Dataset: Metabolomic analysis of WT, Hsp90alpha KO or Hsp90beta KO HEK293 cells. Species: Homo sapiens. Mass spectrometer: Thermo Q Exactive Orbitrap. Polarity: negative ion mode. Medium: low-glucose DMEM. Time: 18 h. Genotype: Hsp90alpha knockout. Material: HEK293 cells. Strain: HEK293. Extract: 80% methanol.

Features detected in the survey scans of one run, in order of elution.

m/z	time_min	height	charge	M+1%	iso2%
415.130	14.92	3.6e4	-	-	-
248.978	14.92	3.5e4	-	-	-
148.033	14.92	3.2e4	-	-	-
559.020	14.92	3.1e4	-	-	-
131.026	14.94	6.6e4	-	-	-
342.517	14.94	4.0e4	-	-	-
86.033	14.94	3.8e4	-	-	-
408.956	14.96	7.6e4	-	-	-
193.035	14.96	5.6e4	-	-	-
332.960	14.96	5.6e4	-	-	-
119.039	14.96	4.0e4	-	-	-
85.029	14.98	1.3e5	-	-	-
430.937	14.98	3.2e4	-	-	-
178.026	14.98	3.1e4	-	-	-
135.051	14.98	3.1e4	-	-	-
458.948	15.01	8.5e4	-	-	-
363.981	15.01	6.2e4	-	-	-
114.003	15.01	3.8e4	-	-	-
464.968	15.03	1.0e5	-	-	-
368.999	15.03	8.8e4	-	-	-
206.057	15.03	4.1e4	-	-	-
386.043	15.03	4.0e4	-	-	-
130.023	15.05	1.9e5	-	-	-
130.061	15.07	1.2e5	-	-	-
304.061	15.07	8.4e4	-	-	-
461.958	15.07	5.2e4	-	-	-
323.146	15.07	4.7e4	-	-	-
556.927	15.07	4.5e4	-	-	-
366.991	15.09	1.3e5	-	-	-
360.971	15.09	1.1e5	-	-	-
485.199	15.09	7.1e4	-	-	-
145.092	15.09	6.1e4	-	-	-
193.017	15.09	3.5e4	-	-	-
486.950	15.09	3.2e4	-	-	-
376.023	15.11	8.7e4	-	-	-
372.009	15.11	7.1e4	-	-	-
118.023	15.11	3.3e4	-	-	-
373.013	15.13	1.0e5	-	-	-
385.016	15.13	7.8e4	-	-	-
188.056	15.13	5.0e4	-	-	-
363.071	15.13	4.3e4	-	-	-
140.024	15.13	3.5e4	-	-	-
375.019	15.13	3.5e4	-	-	-
194.989	15.13	3.3e4	-	-	-
336.887	15.15	1.5e5	-	-	-
404.054	15.15	4.6e4	-	-	-
314.905	15.18	3.2e5	-	-	-
412.882	15.18	1.2e5	-	-	-
434.864	15.18	7.7e4	-	-	-
274.887	15.18	5.8e4	-	-	-
185.090	15.18	3.7e4	-	-	-
265.057	15.20	4.2e5	-	-	-
227.101	15.20	2.1e5	-	-	-
292.923	15.20	1.9e5	-	-	-
156.925	15.20	7.3e4	-	-	-
119.039	15.20	4.1e4	-	-	-
532.841	15.20	3.9e4	-	-	-
177.092	15.20	3.6e4	-	-	-
97.029	15.20	3.6e4	-	-	-
177.031	15.20	3.1e4	-	-	-
243.075	15.22	1.0e5	-	-	-
203.057	15.22	7.5e4	-	-	-
146.095	15.22	6.9e4	-	-	-
347.060	15.22	5.8e4	-	-	-
456.847	15.22	3.6e4	-	-	-
323.016	15.22	3.5e4	-	-	-
173.046	15.22	3.4e4	-	-	-
542.047	15.24	7.1e4	-	-	-
520.065	15.24	6.6e4	-	-	-
286.068	15.24	4.3e4	-	-	-
252.905	15.24	3.3e4	-	-	-
91.030	15.24	3.2e4	-	-	-
304.079	15.26	4.1e5	1	10	-
154.928	15.26	2.3e5	-	-	-
151.040	15.26	1.1e5	-	-	-
444.069	15.26	1.1e5	-	-	-
105.038	15.26	3.2e4	-	-	-
402.056	15.28	1.6e5	-	-	-
130.061	15.28	1.1e5	-	-	-
95.976	15.28	3.4e4	-	-	-
215.982	15.30	5.0e4	-	-	-
432.971	15.32	4.9e4	-	-	-
237.124	15.34	6.7e4	-	-	-
273.002	15.34	6.5e4	-	-	-
163.040	15.37	4.4e4	-	-	-
183.066	15.37	3.3e4	-	-	-
264.952	15.39	2.2e5	-	-	-
464.098	15.41	4.5e4	-	-	-
267.962	15.43	2.5e5	-	-	-
121.039	15.43	7.5e4	-	-	-
646.965	15.43	4.2e4	-	-	-
543.966	15.45	1.4e5	1	17	28
271.473	15.45	1.4e5	1	27	-
467.108	15.45	6.1e4	-	-	-
254.913	15.45	5.5e4	-	-	-
272.978	15.45	4.9e4	-	-	-
119.030	15.45	4.1e4	-	-	-
91.030	15.45	3.5e4	-	-	-
524.993	15.47	3.2e5	1	33	-
301.483	15.47	1.4e5	2	35	-
445.027	15.47	1.1e5	1	38	-
641.950	15.47	1.0e5	-	-	-
303.992	15.47	7.8e4	-	-	-
548.982	15.47	6.4e4	-	-	-
386.033	15.47	4.7e4	-	-	-
546.976	15.47	4.1e4	-	-	-
90.011	15.47	3.3e4	-	-	-
442.017	15.49	4.1e5	1	17	26
447.034	15.49	1.9e5	-	-	-
130.061	15.49	1.2e5	-	-	-
619.965	15.49	7.2e4	-	-	-
273.981	15.49	6.5e4	-	-	-
603.977	15.49	5.8e4	-	-	-
624.982	15.49	3.3e4	-	-	-
193.953	15.49	3.2e4	-	-	-
302.487	15.51	3.9e4	-	-	-
271.974	15.53	3.9e4	-	-	-
305.045	15.53	3.6e4	-	-	-
701.121	15.53	3.4e4	-	-	-
260.488	15.53	3.2e4	-	-	-
302.988	15.56	4.0e4	-	-	-
159.965	15.56	3.5e4	-	-	-
130.061	15.60	1.0e5	-	-	-
794.086	15.60	4.0e4	-	-	-
170.082	15.60	3.2e4	-	-	-
696.104	15.62	7.0e4	-	-	-
543.170	15.62	5.8e4	-	-	-
119.039	15.62	4.1e4	-	-	-
467.175	15.62	3.9e4	-	-	-
135.030	15.62	3.8e4	-	-	-
391.040	15.64	1.4e5	-	-	-
211.078	15.64	5.8e4	-	-	-
100.040	15.64	3.5e4	-	-	-
255.108	15.66	3.9e5	-	-	-
293.063	15.66	2.9e5	-	-	-
369.058	15.66	1.2e5	-	-	-
347.216	15.66	1.1e5	-	-	-
174.102	15.66	1.0e5	-	-	-
173.097	15.66	4.8e4	-	-	-
383.193	15.66	4.4e4	-	-	-
91.031	15.66	4.1e4	-	-	-
565.155	15.66	3.9e4	-	-	-
307.058	15.66	3.2e4	-	-	-
369.198	15.68	7.7e4	-	-	-
329.040	15.68	4.7e4	-	-	-
173.112	15.68	4.1e4	-	-	-
233.060	15.68	4.0e4	-	-	-
209.081	15.70	1.6e5	-	-	-
231.063	15.70	1.1e5	-	-	-
445.193	15.70	1.0e5	-	-	-
337.111	15.70	4.8e4	-	-	-
413.022	15.70	4.2e4	-	-	-
511.001	15.70	3.6e4	-	-	-
467.035	15.72	6.5e4	-	-	-
156.078	15.72	4.9e4	-	-	-
375.066	15.74	5.9e4	-	-	-
162.983	15.74	3.9e4	-	-	-
256.111	15.74	3.6e4	-	-	-
489.018	15.77	5.8e4	-	-	-
390.116	15.77	5.5e4	-	-	-
148.052	15.77	3.3e4	-	-	-
404.131	15.79	3.3e4	-	-	-
119.039	15.81	4.4e4	-	-	-
294.528	15.83	4.5e4	-	-	-
157.014	15.83	3.1e4	-	-	-
589.063	15.85	4.8e4	-	-	-
175.025	15.87	8.3e4	-	-	-
118.041	15.87	6.3e4	-	-	-
290.515	15.87	3.7e4	-	-	-
289.010	15.89	3.0e5	2	23	-
113.024	15.89	2.1e5	-	-	-
402.995	15.89	2.0e5	1	11	12
584.047	15.89	1.8e5	-	-	-
292.020	15.89	1.6e5	-	-	-
590.067	15.89	1.6e5	-	-	-
582.040	15.89	1.3e5	1	41	-
607.032	15.89	4.5e4	-	-	-
181.045	15.89	4.3e4	-	-	-
438.082	15.89	3.2e4	-	-	-
601.012	15.91	1.1e5	-	-	-
130.061	15.91	1.1e5	-	-	-
588.060	15.91	1.0e5	-	-	-
622.997	15.91	3.4e4	-	-	-
408.012	15.91	3.4e4	-	-	-
698.995	15.94	5.3e4	-	-	-
291.518	15.94	3.8e4	-	-	-
376.100	15.96	5.6e4	-	-	-
293.023	15.96	3.3e4	-	-	-
187.120	15.98	3.5e4	-	-	-
155.002	16.02	3.9e5	-	-	-
122.025	16.04	1.7e5	-	-	-
126.056	16.04	7.8e4	-	-	-
204.034	16.07	2.6e5	-	-	-
233.030	16.13	8.2e4	-	-	-
236.040	16.13	4.7e4	-	-	-
119.031	16.13	3.9e4	-	-	-
308.057	16.13	3.6e4	-	-	-
270.102	16.15	1.3e5	-	-	-
169.098	16.17	3.5e4	-	-	-
292.915	16.17	3.3e4	-	-	-
122.025	16.20	1.8e5	-	-	-
174.947	16.20	9.4e4	-	-	-
91.030	16.20	3.3e4	-	-	-
196.895	16.24	3.8e5	-	-	-
175.036	16.24	4.5e4	-	-	-
276.936	16.24	3.6e4	-	-	-
410.880	16.26	3.2e4	-	-	-
274.887	16.28	5.4e4	-	-	-
130.061	16.31	1.1e5	-	-	-
254.959	16.31	6.8e4	-	-	-
336.887	16.33	1.5e5	-	-	-
171.030	16.33	3.6e4	-	-	-
456.847	16.39	3.6e4	-	-	-
322.973	16.39	3.5e4	-	-	-
434.865	16.42	4.3e4	-	-	-
434.851	16.42	3.5e4	-	-	-
358.988	16.44	5.7e4	-	-	-
328.059	16.44	3.6e4	-	-	-
352.968	16.48	9.0e4	-	-	-
119.031	16.48	3.8e4	-	-	-
181.947	16.50	6.3e4	-	-	-
155.002	16.57	3.7e5	-	-	-
122.025	16.57	1.9e5	-	-	-
394.906	16.57	3.5e4	-	-	-
240.970	16.59	4.2e4	-	-	-
238.981	16.59	3.4e4	-	-	-
320.913	16.61	5.7e4	-	-	-
119.039	16.64	4.3e4	-	-	-
236.016	16.64	3.9e4	-	-	-
473.039	16.66	3.5e4	-	-	-
260.976	16.70	3.7e5	-	-	-
238.910	16.70	4.8e4	-	-	-
165.056	16.70	3.3e4	-	-	-
134.895	16.72	3.7e5	-	-	-
195.906	16.72	8.1e4	-	-	-
135.895	16.72	3.7e4	-	-	-
380.934	16.75	6.7e4	-	-	-
236.887	16.75	5.3e4	-	-	-
358.941	16.75	3.6e4	-	-	-
135.945	16.77	4.7e4	-	-	-
143.991	16.77	4.5e4	-	-	-
316.854	16.79	4.4e4	-	-	-
260.892	16.79	3.1e4	-	-	-
298.932	16.81	1.9e5	-	-	-
364.961	16.83	8.9e4	-	-	-
299.006	16.83	5.2e4	-	-	-
201.113	16.83	4.7e4	-	-	-
117.929	16.86	2.2e5	-	-	-
198.959	16.86	8.4e4	-	-	-
200.955	16.86	4.7e4	-	-	-
280.962	16.86	3.2e4	-	-	-
142.996	16.86	3.1e4	-	-	-
164.957	16.88	5.0e4	-	-	-
139.017	16.88	5.0e4	-	-	-
358.869	16.88	4.1e4	-	-	-
402.916	16.88	3.5e4	-	-	-
198.932	16.88	3.2e4	-	-	-
236.931	16.90	6.5e4	-	-	-
181.062	16.90	3.3e4	-	-	-
118.927	16.92	5.4e4	-	-	-
342.979	16.92	4.5e4	-	-	-
91.031	16.92	3.7e4	-	-	-
166.994	16.92	3.3e4	-	-	-
141.011	16.92	3.1e4	-	-	-
87.020	16.94	2.3e5	-	-	-
125.044	16.94	4.8e4	-	-	-
119.031	16.94	4.4e4	-	-	-
149.036	16.94	3.3e4	-	-	-
155.002	16.97	3.7e5	-	-	-
272.883	16.97	3.4e4	-	-	-
581.966	16.99	6.9e4	-	-	-
183.103	16.99	4.3e4	-	-	-
140.072	16.99	3.8e4	-	-	-
136.892	17.01	1.1e5	-	-	-
91.031	17.01	3.5e4	-	-	-
483.985	17.03	1.0e5	-	-	-
241.055	17.03	3.7e4	-	-	-
358.018	17.03	3.6e4	-	-	-
561.958	17.03	3.3e4	-	-	-
148.040	17.03	3.1e4	-	-	-
440.022	17.05	4.2e5	1	16	-
312.823	17.05	2.4e5	-	-	-
424.048	17.05	1.1e5	-	-	-
559.983	17.05	7.9e4	-	-	-
274.872	17.05	3.6e4	-	-	-
663.120	17.07	2.6e5	1	28	16
462.004	17.07	2.2e5	1	15	-
364.026	17.07	2.0e5	-	-	-
641.138	17.07	1.8e5	1	21	15
324.075	17.07	8.3e4	1	26	-
537.999	17.07	8.2e4	-	-	-
498.006	17.07	8.1e4	-	-	-
80.018	17.07	7.2e4	-	-	-
441.998	17.07	5.7e4	-	-	-
400.003	17.07	4.9e4	-	-	-
386.008	17.07	4.6e4	-	-	-
517.965	17.07	4.0e4	-	-	-
196.061	17.07	4.0e4	-	-	-
781.956	17.07	3.8e4	-	-	-
216.051	17.07	3.5e4	-	-	-
124.052	17.07	3.3e4	-	-	-
240.051	17.09	2.4e5	-	-	-
263.035	17.09	1.3e5	-	-	-
685.105	17.09	9.8e4	-	-	-
362.031	17.09	7.3e4	-	-	-
761.104	17.09	5.9e4	-	-	-
167.035	17.09	4.9e4	-	-	-
805.068	17.09	4.5e4	-	-	-
441.970	17.09	4.5e4	-	-	-
707.087	17.09	3.9e4	-	-	-
166.034	17.09	3.2e4	-	-	-
110.025	17.11	3.2e5	-	-	-
463.979	17.11	6.1e4	-	-	-
783.086	17.11	5.2e4	-	-	-
426.023	17.11	4.7e4	-	-	-
442.028	17.11	4.0e4	-	-	-
291.027	17.13	1.4e5	-	-	-
344.050	17.13	8.7e4	-	-	-
216.854	17.13	8.5e4	-	-	-
446.029	17.13	6.0e4	-	-	-
189.031	17.13	3.3e4	-	-	-
155.002	17.16	3.8e5	-	-	-
105.019	17.16	2.6e5	-	-	-
126.905	17.16	8.1e4	-	-	-
94.030	17.16	7.5e4	-	-	-
121.031	17.16	7.1e4	-	-	-
97.041	17.16	6.4e4	-	-	-
163.025	17.16	5.5e4	-	-	-
197.895	17.16	4.8e4	-	-	-
163.015	17.16	4.5e4	-	-	-
119.039	17.16	4.4e4	-	-	-
122.025	17.18	1.9e5	-	-	-
164.047	17.22	1.6e5	1	15	-
603.947	17.22	3.4e4	-	-	-
114.934	17.26	9.7e4	-	-	-
250.948	17.26	3.8e4	-	-	-
198.918	17.29	1.8e5	-	-	-
130.061	17.29	1.2e5	-	-	-
119.031	17.31	5.3e4	-	-	-
141.011	17.31	3.8e4	-	-	-
203.023	17.31	3.3e4	-	-	-
207.009	17.33	5.7e4	-	-	-
283.029	17.33	4.3e4	-	-	-
119.030	17.33	4.2e4	-	-	-
156.912	17.33	3.7e4	-	-	-
274.887	17.35	3.8e4	-	-	-
120.035	17.35	3.2e4	-	-	-
127.001	17.37	2.0e5	-	-	-
246.981	17.37	8.1e4	-	-	-
143.021	17.37	4.7e4	-	-	-
133.041	17.37	4.2e4	-	-	-
164.998	17.37	3.5e4	-	-	-
328.925	17.37	3.1e4	-	-	-
358.869	17.37	3.1e4	-	-	-
137.004	17.40	1.3e5	-	-	-
296.895	17.40	6.9e4	-	-	-
214.981	17.40	6.5e4	-	-	-
213.026	17.42	8.5e4	-	-	-
280.921	17.42	6.2e4	-	-	-
204.971	17.42	5.5e4	-	-	-
342.979	17.42	4.3e4	-	-	-
167.010	17.42	3.4e4	-	-	-
155.002	17.44	3.8e5	-	-	-
222.028	17.44	6.5e4	-	-	-
261.017	17.44	6.1e4	-	-	-
292.958	17.44	5.1e4	-	-	-
99.006	17.46	2.6e5	-	-	-
282.958	17.46	2.2e5	-	-	-
116.973	17.46	1.8e5	-	-	-
118.970	17.46	6.6e4	-	-	-
143.991	17.46	6.2e4	-	-	-
238.910	17.46	3.9e4	-	-	-
112.937	17.46	3.4e4	-	-	-
135.045	17.48	2.5e5	-	-	-
256.991	17.48	9.7e4	-	-	-
364.961	17.48	9.6e4	-	-	-
263.012	17.48	6.2e4	-	-	-
219.007	17.48	3.5e4	-	-	-
446.964	17.48	3.5e4	-	-	-
85.004	17.53	5.0e4	-	-	-
194.947	19.48	2.2e5	-	-	-
132.030	19.48	1.1e5	1	7	-
134.047	19.48	8.6e4	-	-	-
191.020	19.48	8.5e4	1	11	22
218.006	19.48	8.3e4	-	-	-
426.022	19.48	6.5e4	-	-	-
174.947	19.48	5.1e4	-	-	-
145.098	19.48	4.9e4	-	-	-
238.981	19.48	4.7e4	-	-	-
314.906	19.48	4.3e4	-	-	-
255.233	19.48	4.3e4	-	-	-
173.104	19.48	4.2e4	-	-	-
198.918	19.48	4.0e4	-	-	-
221.060	19.48	3.9e4	-	-	-
202.026	19.48	3.6e4	-	-	-
118.051	19.48	3.4e4	-	-	-
168.043	19.48	3.4e4	-	-	-
236.948	19.48	3.3e4	-	-	-
174.992	19.52	5.0e4	-	-	-
119.035	19.59	3.4e5	-	-	-
